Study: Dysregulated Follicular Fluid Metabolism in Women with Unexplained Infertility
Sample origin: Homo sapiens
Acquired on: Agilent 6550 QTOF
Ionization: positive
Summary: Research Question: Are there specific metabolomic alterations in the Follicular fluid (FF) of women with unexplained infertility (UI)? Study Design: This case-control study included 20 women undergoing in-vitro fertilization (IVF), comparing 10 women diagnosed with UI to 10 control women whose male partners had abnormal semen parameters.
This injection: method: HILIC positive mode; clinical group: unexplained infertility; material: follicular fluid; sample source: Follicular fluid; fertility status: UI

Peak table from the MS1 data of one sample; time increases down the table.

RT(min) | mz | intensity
17.22 | 285.2299 | 2.5e3
17.22 | 222.8864 | 2.3e3
17.22 | 474.2343 | 1.8e3
17.22 | 269.1175 | 1.7e3
17.22 | 447.2237 | 1.6e3
17.22 | 306.8677 | 1.6e3
17.22 | 349.0803 | 1.5e3
17.22 | 453.2431 | 1.4e3
17.22 | 363.1732 | 1.4e3
17.22 | 340.8000 | 1.2e3
17.30 | 391.1971 | 9.0e3
17.30 | 252.1599 | 8.7e3
17.30 | 271.2142 | 7.0e3
17.30 | 219.1802 | 4.8e3
17.30 | 476.2495 | 4.7e3
17.30 | 272.9668 | 3.8e3
17.30 | 689.5614 | 3.2e3
17.30 | 243.1825 | 2.9e3
17.30 | 324.1584 | 2.8e3
17.30 | 624.6236 | 2.8e3
17.30 | 177.1365 | 2.5e3
17.30 | 423.1662 | 2.4e3
17.30 | 265.0010 | 2.3e3
17.30 | 233.1625 | 2.0e3
17.30 | 348.1913 | 2.0e3
17.30 | 243.2030 | 1.9e3
17.30 | 431.1900 | 1.6e3
17.30 | 312.1631 | 1.5e3
17.35 | 160.1102 | 7.6e3
17.35 | 224.1291 | 5.5e3
17.35 | 186.9096 | 5.0e3
17.35 | 332.1588 | 5.0e3
17.35 | 433.2076 | 4.9e3
17.35 | 126.1265 | 4.8e3
17.35 | 403.1969 | 2.9e3
17.35 | 185.1991 | 2.9e3
17.35 | 376.1481 | 2.5e3
17.35 | 376.1865 | 2.2e3
17.35 | 268.1567 | 1.8e3
17.35 | 504.2444 | 1.6e3
